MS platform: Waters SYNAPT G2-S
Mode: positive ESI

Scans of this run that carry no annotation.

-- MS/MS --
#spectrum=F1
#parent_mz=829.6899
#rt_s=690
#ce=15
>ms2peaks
829.680 <1.000>
746.602 <0.112>
727.506 <0.079>
678.824 <0.088>
644.567 <0.079>
620.586 <0.228>
584.055 <0.091>
580.511 <0.097>
531.443 <0.119>
466.046 <0.076>
370.092 <0.097>
353.227 <0.079>
221.230 <0.094>
147.118 <0.100>

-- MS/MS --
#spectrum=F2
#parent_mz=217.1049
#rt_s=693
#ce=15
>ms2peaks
207.211 <0.439>
203.105 <0.365>
188.125 <0.327>
177.111 <0.442>
177.068 <0.711>
175.098 <0.615>
163.115 <0.558>
161.106 <0.596>
159.058 <0.808>
158.096 <0.769>
136.023 <0.692>
134.093 <1.000>
120.088 <0.769>
119.060 <0.692>

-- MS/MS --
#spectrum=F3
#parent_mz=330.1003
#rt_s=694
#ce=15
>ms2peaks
330.098 <0.426>
312.093 <0.322>
271.062 <0.747>
257.045 <0.511>
247.043 <0.325>
245.052 <0.226>
245.047 <0.743>
235.088 <0.207>
230.038 <0.216>
230.019 <0.186>
228.020 <0.194>
194.055 <0.265>
193.051 <1.000>
191.039 <0.189>

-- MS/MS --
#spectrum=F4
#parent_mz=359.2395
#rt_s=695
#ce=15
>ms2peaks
359.241 <1.000>
357.289 <0.032>
341.086 <0.029>
295.193 <0.030>
226.870 <0.043>
209.047 <0.048>
203.119 <0.027>

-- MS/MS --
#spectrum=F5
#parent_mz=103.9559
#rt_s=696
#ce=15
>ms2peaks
100.279 <1.000>

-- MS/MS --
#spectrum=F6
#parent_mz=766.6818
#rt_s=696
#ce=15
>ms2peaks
687.356 <0.362>
577.521 <0.388>
551.505 <0.263>
549.488 <0.443>
523.466 <0.520>
522.458 <1.000>
521.456 <0.612>
509.451 <0.480>
496.435 <0.303>
495.440 <0.710>
493.425 <0.981>
466.397 <0.263>
465.389 <0.347>
285.243 <0.355>

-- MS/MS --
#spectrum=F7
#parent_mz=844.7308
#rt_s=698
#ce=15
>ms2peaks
844.738 <0.666>
844.719 <1.000>
599.478 <0.359>
589.469 <0.323>
575.492 <0.455>
574.963 <0.293>
574.490 <0.726>
573.490 <0.777>
548.469 <0.572>
547.470 <0.359>
450.874 <0.315>
293.207 <0.301>
245.224 <0.438>
219.212 <0.374>

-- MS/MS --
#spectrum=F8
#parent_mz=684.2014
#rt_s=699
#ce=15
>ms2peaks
475.663 <0.099>
429.084 <0.395>
356.075 <0.165>
355.069 <0.198>
343.018 <0.190>
343.010 <0.101>
342.019 <0.348>
341.018 <1.000>
325.983 <0.145>
281.051 <0.132>
267.000 <0.260>
221.084 <0.228>
207.033 <0.103>
147.065 <0.101>

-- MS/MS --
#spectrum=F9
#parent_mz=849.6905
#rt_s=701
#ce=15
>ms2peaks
849.692 <1.000>
783.652 <0.026>
759.732 <0.031>
756.209 <0.031>
609.421 <0.030>
595.464 <0.048>
574.503 <0.034>
564.501 <0.042>
562.450 <0.025>
552.508 <0.027>
552.465 <0.026>
537.495 <0.030>
463.348 <0.039>
209.009 <0.027>

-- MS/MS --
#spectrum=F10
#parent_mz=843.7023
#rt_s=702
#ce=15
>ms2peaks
843.710 <0.676>
843.694 <1.000>
813.665 <0.134>
775.651 <0.121>
574.495 <0.213>
573.499 <0.177>
573.482 <0.486>
573.471 <0.157>
551.504 <0.164>
548.479 <0.127>
547.474 <0.265>
402.855 <0.144>
149.134 <0.181>
109.101 <0.134>

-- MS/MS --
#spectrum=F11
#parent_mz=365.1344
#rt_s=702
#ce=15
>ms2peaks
365.138 <1.000>
346.837 <0.257>
327.699 <0.228>
323.163 <0.203>
322.305 <0.243>
305.213 <0.203>
294.944 <0.270>
280.175 <0.243>
204.103 <0.257>

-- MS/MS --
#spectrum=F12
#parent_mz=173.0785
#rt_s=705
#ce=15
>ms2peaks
158.095 <0.812>
158.081 <0.738>
155.075 <0.701>
148.090 <0.960>
145.078 <0.997>
144.080 <0.997>
136.090 <0.997>
130.068 <0.477>
130.064 <1.000>
122.086 <0.701>
120.081 <0.812>
103.054 <0.701>

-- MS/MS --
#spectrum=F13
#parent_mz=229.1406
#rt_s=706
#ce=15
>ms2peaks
229.143 <1.000>
229.137 <0.535>
214.162 <0.434>
202.014 <0.499>
190.090 <0.608>
187.098 <0.586>
172.087 <0.628>
145.940 <0.347>
145.076 <0.695>
133.063 <0.413>
131.070 <0.413>
121.086 <0.647>
120.083 <0.651>
116.058 <0.456>

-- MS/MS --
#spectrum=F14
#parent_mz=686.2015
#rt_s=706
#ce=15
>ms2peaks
431.085 <0.329>
430.089 <1.000>
414.942 <0.366>
401.994 <0.287>
391.167 <0.305>
356.069 <0.461>
355.063 <0.400>
343.014 <0.383>
342.018 <0.524>
341.025 <0.292>
341.017 <0.995>
269.001 <0.377>
222.085 <0.677>
221.086 <0.744>

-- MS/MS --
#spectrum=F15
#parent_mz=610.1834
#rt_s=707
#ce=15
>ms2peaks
400.985 <0.142>
357.068 <0.174>
356.070 <0.294>
355.068 <1.000>
326.963 <0.106>
281.054 <0.129>
281.048 <0.202>
268.999 <0.075>
267.997 <0.144>
266.999 <0.537>
223.082 <0.068>
222.085 <0.069>
221.085 <0.392>
147.067 <0.119>

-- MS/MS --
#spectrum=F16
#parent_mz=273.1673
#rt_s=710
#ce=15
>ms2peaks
273.168 <1.000>
258.215 <0.108>
257.156 <0.123>
241.126 <0.123>
216.117 <0.181>
214.137 <0.110>
214.111 <0.180>
213.115 <0.142>
204.175 <0.110>
199.115 <0.123>
193.054 <0.129>
172.107 <0.155>
151.107 <0.194>
142.066 <0.136>

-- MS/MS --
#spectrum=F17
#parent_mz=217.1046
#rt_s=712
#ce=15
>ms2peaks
181.903 <0.682>
179.004 <0.613>
174.876 <0.613>
161.109 <0.750>
160.109 <0.818>
158.853 <0.636>
153.034 <0.591>
151.097 <0.523>
130.065 <0.636>
127.056 <0.613>
127.018 <0.568>
118.068 <0.677>
108.957 <0.591>
107.105 <1.000>

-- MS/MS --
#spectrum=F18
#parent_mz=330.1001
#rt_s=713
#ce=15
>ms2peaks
330.098 <0.252>
273.069 <0.158>
271.066 <0.312>
271.060 <0.374>
271.046 <0.109>
246.045 <0.131>
245.051 <0.260>
230.014 <0.177>
228.020 <0.359>
194.057 <0.146>
193.091 <0.126>
193.052 <1.000>
164.052 <0.162>
158.078 <0.172>

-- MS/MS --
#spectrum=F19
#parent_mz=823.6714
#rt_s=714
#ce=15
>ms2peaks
823.675 <1.000>
776.909 <0.022>
636.390 <0.022>
623.505 <0.019>
601.523 <0.031>
596.455 <0.037>
579.484 <0.019>
573.494 <0.034>
571.447 <0.029>
554.861 <0.021>
533.413 <0.019>
521.461 <0.038>
433.687 <0.023>
185.078 <0.019>

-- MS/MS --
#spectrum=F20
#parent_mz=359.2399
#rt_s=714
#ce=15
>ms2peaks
359.241 <1.000>
327.963 <0.038>
316.178 <0.067>
287.131 <0.028>
258.143 <0.032>
216.124 <0.077>
203.123 <0.079>
184.955 <0.038>
162.056 <0.046>

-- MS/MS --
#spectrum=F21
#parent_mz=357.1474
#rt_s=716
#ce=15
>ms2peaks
338.339 <0.628>
332.743 <1.000>
316.376 <0.578>
316.369 <0.534>
294.952 <0.757>
284.973 <0.693>
279.073 <0.531>
254.035 <0.564>
219.000 <0.612>
175.086 <0.661>
142.867 <0.564>
138.153 <0.677>
124.929 <0.596>
107.916 <0.528>

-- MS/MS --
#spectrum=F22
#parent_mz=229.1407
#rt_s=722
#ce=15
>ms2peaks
229.141 <1.000>
216.114 <0.290>
213.114 <0.446>
212.069 <0.334>
188.114 <0.323>
174.128 <0.379>
173.117 <0.312>
172.089 <0.568>
163.114 <0.323>
149.124 <0.368>
149.093 <0.435>
143.106 <0.312>
123.056 <0.301>
103.053 <0.624>

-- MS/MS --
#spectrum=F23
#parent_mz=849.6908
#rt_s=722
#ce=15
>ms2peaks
849.685 <1.000>
846.048 <0.043>
806.932 <0.027>
795.228 <0.044>
632.883 <0.050>
595.461 <0.085>
579.495 <0.048>
575.497 <0.026>
573.496 <0.027>
566.509 <0.035>
505.425 <0.058>
481.465 <0.029>
269.244 <0.046>
105.069 <0.025>

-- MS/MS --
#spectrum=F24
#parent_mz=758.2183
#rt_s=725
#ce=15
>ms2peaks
758.215 <0.483>
615.529 <0.174>
429.091 <0.309>
423.421 <0.249>
348.792 <0.174>
342.015 <0.199>
335.134 <0.204>
326.962 <0.364>
283.051 <0.204>
281.050 <1.000>
225.041 <0.249>
222.081 <0.259>
207.035 <0.227>
149.044 <0.254>

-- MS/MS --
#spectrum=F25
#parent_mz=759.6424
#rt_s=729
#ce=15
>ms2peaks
759.639 <0.775>
701.638 <0.413>
682.470 <0.413>
503.106 <0.600>
429.086 <0.587>
341.014 <0.625>
327.962 <0.475>
324.990 <0.537>
283.054 <0.512>
281.049 <1.000>
267.001 <0.875>
264.266 <0.900>
257.860 <0.525>
147.065 <0.662>

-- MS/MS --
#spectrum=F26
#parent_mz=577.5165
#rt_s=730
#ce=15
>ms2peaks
530.284 <0.823>
489.355 <0.559>
488.279 <0.530>
465.222 <0.441>
415.146 <0.676>
267.001 <0.618>
247.092 <0.618>
189.161 <1.000>
175.062 <0.676>
167.106 <0.706>
137.133 <0.668>

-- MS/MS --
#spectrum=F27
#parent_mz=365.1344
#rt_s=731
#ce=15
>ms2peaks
365.138 <1.000>
326.960 <0.170>
304.270 <0.205>
293.175 <0.273>
285.103 <0.318>
265.093 <0.182>
252.945 <0.341>
228.086 <0.477>
225.116 <0.182>
222.069 <0.216>
212.051 <0.159>
186.910 <0.295>
183.065 <0.239>
107.087 <0.250>

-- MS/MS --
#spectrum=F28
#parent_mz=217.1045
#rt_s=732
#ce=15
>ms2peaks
217.101 <0.985>
189.081 <0.511>
180.167 <0.550>
179.059 <0.433>
158.072 <0.452>
146.097 <0.452>
145.845 <0.452>
139.009 <0.452>
136.175 <0.470>
136.022 <0.550>
135.091 <1.000>
135.066 <0.983>
133.101 <0.491>
128.061 <0.472>

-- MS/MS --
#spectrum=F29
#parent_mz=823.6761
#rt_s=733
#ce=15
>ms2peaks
823.687 <0.486>
823.675 <1.000>
783.668 <0.054>
772.837 <0.055>
571.232 <0.053>
551.459 <0.070>
544.436 <0.051>
543.432 <0.084>
542.424 <0.050>
541.384 <0.048>
511.923 <0.051>
493.186 <0.043>
490.105 <0.054>
446.913 <0.074>

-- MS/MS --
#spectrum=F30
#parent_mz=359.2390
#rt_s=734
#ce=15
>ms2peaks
359.239 <1.000>
352.751 <0.042>
341.210 <0.042>
332.351 <0.066>
306.155 <0.044>
253.979 <0.108>
229.098 <0.031>
146.097 <0.046>
116.858 <0.031>
106.085 <0.033>

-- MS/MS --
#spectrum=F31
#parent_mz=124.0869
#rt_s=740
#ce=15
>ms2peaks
115.232 <0.401>
114.308 <0.541>
111.743 <0.514>
110.862 <0.541>
110.154 <0.567>
109.248 <0.432>
108.684 <0.783>
106.563 <1.000>
106.312 <0.534>
101.545 <0.378>
101.520 <0.676>

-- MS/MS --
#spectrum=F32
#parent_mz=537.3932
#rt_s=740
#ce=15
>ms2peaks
537.394 <1.000>
523.129 <0.046>
515.240 <0.023>
503.110 <0.015>
484.118 <0.021>
463.843 <0.025>
458.182 <0.017>
380.957 <0.020>
359.897 <0.031>
357.145 <0.019>
304.112 <0.014>
296.865 <0.015>
293.270 <0.020>
249.925 <0.020>

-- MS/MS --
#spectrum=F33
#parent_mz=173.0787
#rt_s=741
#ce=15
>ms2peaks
161.083 <1.000>
159.100 <0.489>
158.086 <0.702>
157.101 <0.510>
157.053 <0.830>
156.989 <0.681>
146.083 <0.487>
145.086 <0.873>
144.088 <0.468>
144.080 <0.526>
135.120 <0.489>
135.089 <0.447>
132.081 <0.638>
130.065 <0.426>

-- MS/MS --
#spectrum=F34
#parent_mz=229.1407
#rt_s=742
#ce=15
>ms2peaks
229.139 <0.490>
215.093 <1.000>
212.068 <0.407>
211.055 <0.592>
202.120 <0.531>
200.122 <0.571>
188.120 <0.653>
188.106 <0.775>
175.092 <0.464>
158.097 <0.510>
152.059 <0.469>
148.088 <0.877>
146.092 <0.469>
129.045 <0.551>

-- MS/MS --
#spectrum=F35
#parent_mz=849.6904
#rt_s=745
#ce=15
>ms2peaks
849.690 <1.000>
827.707 <0.026>
826.454 <0.025>
795.045 <0.031>
766.349 <0.025>
761.331 <0.025>
595.472 <0.098>
537.484 <0.027>
537.450 <0.029>
524.469 <0.026>
477.695 <0.055>
467.420 <0.025>
169.120 <0.025>
148.073 <0.029>

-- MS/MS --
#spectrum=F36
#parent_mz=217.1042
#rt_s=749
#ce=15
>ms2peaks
217.105 <1.000>
202.100 <0.179>
190.151 <0.190>
183.983 <0.214>
177.074 <0.179>
175.126 <0.464>
172.078 <0.357>
163.106 <0.298>
146.083 <0.345>
144.070 <0.273>
135.054 <0.428>
108.054 <0.179>
104.053 <0.238>

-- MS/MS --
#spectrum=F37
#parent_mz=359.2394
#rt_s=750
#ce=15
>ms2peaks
359.239 <1.000>
341.021 <0.123>
301.138 <0.045>
301.100 <0.045>
258.812 <0.057>
255.159 <0.045>
204.084 <0.054>
139.073 <0.054>
120.088 <0.197>

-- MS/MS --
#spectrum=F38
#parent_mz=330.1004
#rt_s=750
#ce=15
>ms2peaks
330.104 <0.169>
330.098 <0.339>
315.246 <0.173>
298.084 <0.141>
271.065 <0.820>
245.046 <0.502>
230.016 <0.225>
228.022 <0.292>
205.050 <0.185>
193.229 <0.177>
193.051 <1.000>
192.044 <0.185>
164.049 <0.141>
139.043 <0.145>

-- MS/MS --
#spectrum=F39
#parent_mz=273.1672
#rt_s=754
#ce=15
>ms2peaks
273.169 <1.000>
258.221 <0.284>
217.143 <0.200>
204.175 <0.421>
198.072 <0.177>
178.150 <0.390>
175.835 <0.169>
171.105 <0.453>
160.110 <0.274>
160.087 <0.242>
151.071 <0.369>
149.092 <0.274>
148.114 <0.176>
118.066 <0.369>

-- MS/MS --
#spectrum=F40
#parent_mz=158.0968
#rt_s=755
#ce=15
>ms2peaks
158.100 <1.000>
148.160 <0.289>
147.909 <0.308>
145.047 <0.289>
142.155 <0.289>
133.077 <0.481>
128.049 <0.442>
122.107 <0.289>
121.995 <0.289>
121.958 <0.519>
121.075 <0.327>
120.843 <0.363>
114.838 <0.346>
104.020 <0.269>

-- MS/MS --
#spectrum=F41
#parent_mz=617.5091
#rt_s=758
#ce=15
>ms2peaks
534.253 <1.000>
428.319 <0.636>
339.288 <0.636>
279.235 <0.515>
278.281 <0.545>
269.246 <0.515>
265.254 <0.485>
251.231 <0.576>
217.195 <0.909>
173.133 <1.000>
169.118 <0.697>
151.153 <0.545>
135.115 <0.758>
123.116 <0.788>

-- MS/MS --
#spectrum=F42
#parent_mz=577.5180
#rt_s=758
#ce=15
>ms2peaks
577.518 <1.000>
565.678 <0.120>
552.422 <0.169>
515.685 <0.104>
501.095 <0.251>
475.000 <0.109>
400.181 <0.142>
310.237 <0.109>
191.139 <0.109>
164.919 <0.104>
135.116 <0.137>

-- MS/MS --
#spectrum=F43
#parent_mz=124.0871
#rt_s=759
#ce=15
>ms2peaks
124.088 <1.000>
124.084 <0.728>
124.001 <0.763>
123.089 <0.867>

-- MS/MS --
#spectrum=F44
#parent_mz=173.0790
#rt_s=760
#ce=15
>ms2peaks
159.100 <0.294>
157.059 <0.608>
146.099 <1.000>
145.074 <0.529>
144.081 <0.749>
144.075 <0.192>
134.112 <0.566>
134.098 <0.412>
133.077 <0.294>
131.074 <0.373>
121.075 <0.412>
118.058 <0.627>

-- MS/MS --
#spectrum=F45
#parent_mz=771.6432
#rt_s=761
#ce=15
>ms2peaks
771.649 <1.000>
723.480 <0.023>
691.794 <0.032>
599.494 <0.035>
571.473 <0.037>
543.432 <0.035>
530.416 <0.022>
523.473 <0.022>
521.461 <0.024>
517.414 <0.027>
497.452 <0.037>
495.443 <0.039>
452.195 <0.053>
119.979 <0.031>

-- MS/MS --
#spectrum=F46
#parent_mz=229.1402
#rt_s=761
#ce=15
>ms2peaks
229.144 <0.858>
201.150 <0.529>
201.046 <0.588>
200.070 <0.980>
190.125 <0.529>
190.112 <0.608>
184.085 <0.510>
172.085 <0.855>
161.091 <0.510>
150.065 <0.647>
135.093 <1.000>
132.085 <0.569>
121.076 <0.510>
107.074 <0.549>

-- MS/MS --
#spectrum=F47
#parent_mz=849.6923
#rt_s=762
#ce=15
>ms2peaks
849.691 <1.000>
820.959 <0.026>
818.384 <0.027>
802.498 <0.028>
697.707 <0.040>
595.470 <0.056>
574.485 <0.053>
573.490 <0.062>
573.482 <0.031>
569.458 <0.041>
569.443 <0.032>
547.468 <0.031>
535.476 <0.027>
349.345 <0.024>

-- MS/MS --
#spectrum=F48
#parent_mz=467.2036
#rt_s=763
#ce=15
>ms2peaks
467.202 <1.000>
452.318 <0.203>
419.745 <0.107>
371.158 <0.170>
360.159 <0.102>
359.760 <0.136>
355.079 <0.305>
334.831 <0.164>
311.088 <0.271>
271.008 <0.271>
242.250 <0.153>
215.091 <0.136>
198.962 <0.175>
175.145 <0.102>

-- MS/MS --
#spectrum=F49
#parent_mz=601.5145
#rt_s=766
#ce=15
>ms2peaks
601.522 <0.326>
601.509 <1.000>
586.392 <0.214>
561.598 <0.194>
467.198 <0.174>
246.231 <0.167>
245.222 <0.161>
205.193 <0.147>
198.962 <0.141>
194.093 <0.153>
149.131 <0.308>
128.123 <0.134>
121.103 <0.188>
109.102 <0.153>

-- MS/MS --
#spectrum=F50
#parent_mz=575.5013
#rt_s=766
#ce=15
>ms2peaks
575.500 <1.000>
503.288 <0.509>
468.213 <0.333>
443.205 <0.351>
439.271 <0.333>
425.326 <0.421>
420.776 <0.597>
237.219 <0.368>
169.180 <0.351>
163.146 <0.438>
135.119 <0.790>
109.104 <0.393>
109.100 <0.484>
105.067 <0.474>

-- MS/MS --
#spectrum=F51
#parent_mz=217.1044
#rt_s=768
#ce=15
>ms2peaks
202.917 <0.558>
201.767 <0.490>
193.171 <0.492>
192.804 <0.524>
191.093 <0.426>
180.096 <0.443>
177.125 <0.524>
174.013 <0.377>
171.092 <0.394>
159.104 <0.492>
144.080 <0.475>
127.884 <0.426>
123.082 <0.524>
112.956 <1.000>

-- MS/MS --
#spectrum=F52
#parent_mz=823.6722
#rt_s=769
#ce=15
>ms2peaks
823.672 <1.000>
721.573 <0.036>
648.569 <0.024>
592.494 <0.024>
570.453 <0.046>
569.459 <0.032>
551.473 <0.041>
547.449 <0.024>
521.445 <0.036>
482.653 <0.033>
427.311 <0.023>
367.058 <0.049>
349.926 <0.027>
165.048 <0.028>

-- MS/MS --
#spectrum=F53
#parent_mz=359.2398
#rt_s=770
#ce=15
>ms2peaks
359.239 <1.000>
253.292 <0.040>
145.101 <0.069>
132.061 <0.046>

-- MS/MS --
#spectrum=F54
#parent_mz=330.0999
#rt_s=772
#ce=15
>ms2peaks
330.103 <1.000>
273.062 <0.345>
271.064 <0.214>
269.047 <0.283>
257.052 <0.190>
245.047 <0.388>
238.104 <0.148>
230.017 <0.286>
229.027 <0.148>
228.024 <0.596>
194.058 <0.246>
193.055 <0.271>
193.051 <0.645>
192.041 <0.150>

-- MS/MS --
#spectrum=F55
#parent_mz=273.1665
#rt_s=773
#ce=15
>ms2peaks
258.053 <0.737>
255.147 <0.553>
246.096 <0.790>
243.126 <0.869>
217.072 <1.000>
215.102 <0.579>
200.135 <0.816>
195.995 <0.605>
195.090 <0.553>
174.067 <0.605>
160.114 <0.500>
147.107 <0.684>
128.060 <0.474>
120.084 <0.579>

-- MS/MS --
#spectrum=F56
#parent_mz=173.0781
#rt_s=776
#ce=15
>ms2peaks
161.097 <0.234>
148.087 <0.169>
147.092 <0.371>
144.082 <0.306>
132.080 <0.323>
132.072 <0.224>
132.067 <0.206>
132.059 <0.129>
131.934 <0.169>
131.059 <0.234>
128.096 <0.232>
117.058 <1.000>
105.072 <0.177>
103.057 <0.314>

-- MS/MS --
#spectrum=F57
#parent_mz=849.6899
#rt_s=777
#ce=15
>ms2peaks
849.695 <1.000>
849.679 <0.489>
746.569 <0.026>
596.484 <0.034>
596.473 <0.024>
595.486 <0.031>
595.469 <0.098>
574.483 <0.043>
573.488 <0.035>
571.456 <0.029>
507.195 <0.031>
185.118 <0.027>
151.059 <0.027>
135.117 <0.034>

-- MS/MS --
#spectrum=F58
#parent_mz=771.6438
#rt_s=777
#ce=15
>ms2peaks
771.647 <1.000>
755.289 <0.023>
725.985 <0.020>
710.940 <0.040>
692.158 <0.021>
543.435 <0.034>
531.437 <0.036>
516.416 <0.022>
495.436 <0.030>
493.429 <0.020>
465.401 <0.022>
465.390 <0.020>
409.395 <0.025>
285.240 <0.025>

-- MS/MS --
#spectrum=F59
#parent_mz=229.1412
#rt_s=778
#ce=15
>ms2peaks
229.143 <0.826>
213.117 <0.432>
178.791 <0.409>
175.095 <0.727>
163.097 <0.477>
156.078 <0.636>
148.088 <0.955>
146.080 <0.364>
144.082 <0.455>
142.075 <1.000>
131.062 <0.545>
129.056 <0.409>
110.069 <0.432>
107.062 <0.386>

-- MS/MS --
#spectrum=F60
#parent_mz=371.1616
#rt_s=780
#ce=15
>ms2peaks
355.104 <0.511>
341.863 <0.553>
327.253 <0.617>
315.883 <0.489>
312.744 <0.596>
310.868 <0.404>
296.369 <0.362>
266.997 <0.553>
252.147 <0.660>
248.995 <0.383>
241.214 <1.000>
163.138 <0.766>
146.099 <0.511>
139.969 <0.362>

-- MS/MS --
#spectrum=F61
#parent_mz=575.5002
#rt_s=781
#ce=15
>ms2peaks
575.506 <1.000>
563.575 <0.616>
455.129 <0.161>
439.031 <0.188>
392.787 <0.170>
391.321 <0.339>
371.158 <0.188>
291.931 <0.170>
269.244 <0.170>
195.014 <0.205>
136.117 <0.170>
135.120 <0.179>
135.004 <0.248>
107.087 <0.188>

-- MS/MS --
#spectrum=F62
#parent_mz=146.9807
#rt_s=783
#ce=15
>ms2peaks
137.072 <0.615>
134.945 <1.000>
131.075 <0.590>
130.063 <0.846>
117.845 <0.539>
117.057 <0.436>
113.114 <0.385>
108.934 <0.539>
104.065 <0.359>

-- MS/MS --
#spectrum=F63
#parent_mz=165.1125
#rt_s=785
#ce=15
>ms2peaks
127.052 <0.500>
123.092 <1.000>
107.072 <0.368>
107.063 <0.527>
107.059 <0.586>

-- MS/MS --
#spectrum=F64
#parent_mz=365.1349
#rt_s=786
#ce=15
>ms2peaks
351.217 <0.385>
327.116 <0.487>
324.096 <0.410>
290.703 <0.385>
285.955 <0.359>
279.140 <0.462>
264.147 <0.385>
184.888 <0.462>
181.086 <1.000>
161.134 <0.385>
153.162 <0.795>
145.106 <0.436>
143.034 <0.385>

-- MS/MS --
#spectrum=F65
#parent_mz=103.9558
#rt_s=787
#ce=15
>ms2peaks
100.183 <1.000>
100.116 <0.646>

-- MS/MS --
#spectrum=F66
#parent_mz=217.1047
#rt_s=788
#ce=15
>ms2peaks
190.107 <0.628>
189.069 <0.428>
174.114 <0.714>
162.023 <0.651>
151.035 <0.543>
149.106 <0.628>
135.094 <0.428>
132.060 <0.428>
130.065 <0.800>
119.086 <0.452>
116.050 <1.000>
106.065 <0.457>

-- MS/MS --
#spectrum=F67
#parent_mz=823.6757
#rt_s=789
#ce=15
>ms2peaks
823.677 <1.000>
633.409 <0.028>
595.471 <0.057>
593.086 <0.029>
581.532 <0.023>
569.444 <0.051>
563.494 <0.038>
550.499 <0.025>
543.435 <0.030>
496.322 <0.031>
473.353 <0.041>
339.294 <0.025>
209.249 <0.048>
149.133 <0.026>

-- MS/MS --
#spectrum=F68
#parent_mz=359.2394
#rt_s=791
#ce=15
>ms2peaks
359.240 <1.000>
350.721 <0.101>
309.250 <0.060>
307.172 <0.055>
280.942 <0.094>
267.293 <0.065>
252.912 <0.153>
225.865 <0.060>
203.832 <0.082>
196.088 <0.076>
188.048 <0.055>
167.066 <0.079>
164.856 <0.069>
124.867 <0.055>

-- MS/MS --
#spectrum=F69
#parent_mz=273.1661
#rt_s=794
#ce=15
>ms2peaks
273.168 <1.000>
258.053 <0.149>
229.021 <0.103>
228.073 <0.172>
193.053 <0.132>
175.066 <0.120>
162.089 <0.109>
161.119 <0.229>
161.084 <0.120>
161.038 <0.247>
149.084 <0.171>
134.097 <0.120>
119.074 <0.103>
107.062 <0.092>

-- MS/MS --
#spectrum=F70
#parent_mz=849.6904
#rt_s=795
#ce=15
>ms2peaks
849.691 <1.000>
848.171 <0.016>
834.492 <0.011>
776.710 <0.017>
596.475 <0.026>
596.461 <0.014>
595.462 <0.052>
574.487 <0.024>
573.490 <0.051>
573.474 <0.010>
570.460 <0.012>
569.457 <0.053>
547.473 <0.023>
524.094 <0.010>

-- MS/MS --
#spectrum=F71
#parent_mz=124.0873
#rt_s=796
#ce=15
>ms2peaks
124.087 <1.000>
109.072 <0.093>

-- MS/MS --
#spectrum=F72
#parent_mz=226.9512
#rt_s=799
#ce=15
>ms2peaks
220.097 <0.573>
213.251 <1.000>
211.866 <0.359>
173.828 <0.408>
172.113 <0.359>
152.974 <0.408>
152.877 <0.466>
148.089 <0.961>
140.924 <0.961>
140.050 <0.505>
133.832 <0.437>
132.077 <0.417>
127.967 <0.670>
127.947 <0.408>

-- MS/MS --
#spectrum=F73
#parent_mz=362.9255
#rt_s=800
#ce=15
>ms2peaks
337.218 <0.383>
322.183 <0.367>
311.027 <0.417>
291.799 <0.333>
289.969 <0.383>
254.257 <1.000>
253.982 <0.383>
252.151 <0.317>
242.772 <0.300>
240.031 <0.433>
226.955 <0.300>
154.075 <0.317>
130.867 <0.317>
126.977 <0.567>

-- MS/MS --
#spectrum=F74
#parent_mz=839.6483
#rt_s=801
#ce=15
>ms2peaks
839.660 <0.114>
839.645 <0.078>
744.958 <0.049>
634.870 <0.130>
566.895 <0.092>
566.880 <0.075>
498.906 <0.092>
430.915 <0.445>
362.926 <0.410>
294.939 <0.068>
226.952 <1.000>
184.073 <0.082>
176.967 <0.052>
158.963 <0.443>

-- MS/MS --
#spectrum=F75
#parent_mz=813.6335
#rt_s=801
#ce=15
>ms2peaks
813.639 <0.749>
773.392 <0.425>
748.790 <0.570>
735.373 <0.362>
702.641 <0.452>
701.776 <0.398>
681.851 <0.560>
650.096 <0.787>
579.316 <0.389>
394.771 <0.353>
184.076 <0.523>
158.966 <0.343>
157.135 <0.398>
125.000 <1.000>

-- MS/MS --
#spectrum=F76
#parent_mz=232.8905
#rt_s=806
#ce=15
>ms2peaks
215.847 <0.705>
174.131 <0.808>
169.926 <0.449>
165.902 <0.539>
152.897 <0.500>
150.916 <0.680>
136.930 <0.667>
136.893 <0.434>
136.078 <0.385>
134.904 <0.936>
132.908 <0.576>
132.902 <1.000>
130.907 <0.359>
107.927 <0.423>

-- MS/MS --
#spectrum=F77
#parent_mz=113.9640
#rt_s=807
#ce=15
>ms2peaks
111.849 <1.000>
108.132 <0.560>
103.041 <0.780>

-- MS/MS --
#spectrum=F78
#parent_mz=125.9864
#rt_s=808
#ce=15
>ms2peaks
122.407 <1.000>
110.969 <0.696>
106.051 <0.609>

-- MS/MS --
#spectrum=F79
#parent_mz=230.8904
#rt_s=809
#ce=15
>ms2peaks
212.841 <0.329>
179.036 <0.247>
178.893 <0.235>
162.104 <0.294>
157.920 <0.235>
153.057 <0.292>
152.951 <0.765>
150.916 <0.541>
146.920 <0.529>
133.078 <0.235>
132.905 <1.000>
128.964 <0.481>
116.972 <0.235>
104.959 <0.247>

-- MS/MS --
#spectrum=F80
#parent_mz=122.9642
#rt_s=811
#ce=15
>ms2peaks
120.154 <1.000>
114.079 <0.743>
109.118 <0.331>
106.133 <0.745>

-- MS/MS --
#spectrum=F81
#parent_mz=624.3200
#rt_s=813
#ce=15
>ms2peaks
543.770 <0.547>
538.265 <0.642>
500.299 <0.547>
493.313 <0.453>
489.673 <0.585>
486.109 <0.679>
478.652 <0.453>
424.956 <0.698>
345.664 <1.000>
254.117 <0.604>
245.076 <0.490>
218.137 <0.698>
196.058 <0.509>
195.109 <0.698>

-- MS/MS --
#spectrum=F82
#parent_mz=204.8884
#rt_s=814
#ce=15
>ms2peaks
194.909 <0.363>
189.111 <0.438>
184.971 <0.250>
176.896 <0.238>
167.919 <0.213>
134.074 <0.337>
124.967 <0.288>
122.963 <0.225>
120.954 <1.000>
115.962 <0.175>
109.957 <0.334>

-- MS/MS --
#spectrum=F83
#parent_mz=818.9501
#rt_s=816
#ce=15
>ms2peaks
816.631 <0.690>
812.565 <0.696>
802.970 <0.652>
799.643 <0.601>
792.934 <0.481>
783.481 <0.848>
780.117 <0.943>
769.537 <1.000>
750.783 <0.639>
734.467 <0.506>
677.051 <0.487>
556.819 <0.607>
259.227 <0.557>
128.049 <0.538>

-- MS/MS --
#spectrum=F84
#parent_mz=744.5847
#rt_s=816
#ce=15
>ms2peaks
742.376 <0.235>
733.904 <0.157>
721.033 <0.154>
719.714 <0.441>
719.547 <0.176>
683.920 <0.252>
662.476 <0.161>
662.400 <0.173>
566.080 <0.140>
554.969 <0.202>
409.366 <1.000>
371.244 <0.140>
158.944 <0.154>
129.102 <0.271>

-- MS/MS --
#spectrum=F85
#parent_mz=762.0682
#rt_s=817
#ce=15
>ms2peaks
759.159 <0.313>
746.826 <1.000>
741.372 <0.428>
737.181 <0.269>
733.727 <0.363>
716.207 <0.593>
682.401 <0.472>
674.194 <0.269>
606.755 <0.258>
452.473 <0.247>
395.204 <0.258>
159.089 <0.280>
136.066 <0.247>
129.103 <0.269>

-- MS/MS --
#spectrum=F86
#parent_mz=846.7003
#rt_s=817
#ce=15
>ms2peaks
841.895 <0.611>
826.652 <0.667>
826.095 <0.622>
806.693 <1.000>
803.944 <0.856>
783.518 <0.578>
776.030 <0.722>
716.622 <0.544>
640.295 <0.622>
569.417 <0.556>
513.102 <0.567>
505.947 <0.800>
414.243 <0.656>
112.091 <0.522>

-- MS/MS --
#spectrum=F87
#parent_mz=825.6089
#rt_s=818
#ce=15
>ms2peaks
823.429 <0.736>
817.757 <0.518>
812.728 <0.609>
785.406 <1.000>
757.405 <0.491>
728.876 <0.409>
724.262 <0.409>
721.852 <0.791>
642.682 <0.382>
552.772 <0.773>
541.077 <0.573>
492.226 <0.400>
312.136 <0.373>
178.096 <0.427>

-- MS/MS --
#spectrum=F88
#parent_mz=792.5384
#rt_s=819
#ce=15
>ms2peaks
792.546 <0.441>
789.853 <0.380>
789.389 <0.525>
787.398 <0.475>
785.300 <0.866>
769.761 <0.536>
757.158 <0.447>
752.404 <0.492>
739.356 <0.743>
715.669 <0.413>
663.336 <0.480>
553.299 <1.000>
259.067 <0.408>
178.133 <0.508>

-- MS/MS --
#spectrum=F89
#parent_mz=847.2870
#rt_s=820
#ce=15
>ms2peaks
845.128 <0.400>
844.442 <0.473>
844.302 <1.000>
840.226 <0.836>
840.172 <0.703>
838.989 <0.436>
825.666 <0.679>
819.935 <0.824>
807.905 <0.424>
800.926 <0.521>
781.109 <0.400>
777.693 <0.818>
729.134 <0.727>
120.082 <0.418>

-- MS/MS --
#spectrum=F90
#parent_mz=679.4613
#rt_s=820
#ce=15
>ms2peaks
676.926 <0.372>
674.858 <0.535>
670.074 <0.457>
654.633 <0.465>
653.315 <1.000>
619.016 <0.403>
607.056 <0.488>
545.241 <0.326>
535.912 <0.697>
434.767 <0.411>
404.113 <0.388>
350.715 <0.682>
283.183 <0.326>
151.096 <0.465>

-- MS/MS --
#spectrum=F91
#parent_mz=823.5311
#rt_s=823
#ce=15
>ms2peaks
819.148 <0.654>
806.457 <0.615>
797.129 <0.750>
734.354 <1.000>
708.113 <0.846>
665.334 <0.635>
631.772 <0.789>
569.309 <0.808>
539.292 <0.750>
529.292 <0.635>
494.298 <0.635>
449.834 <0.615>
288.205 <0.769>
226.155 <0.942>
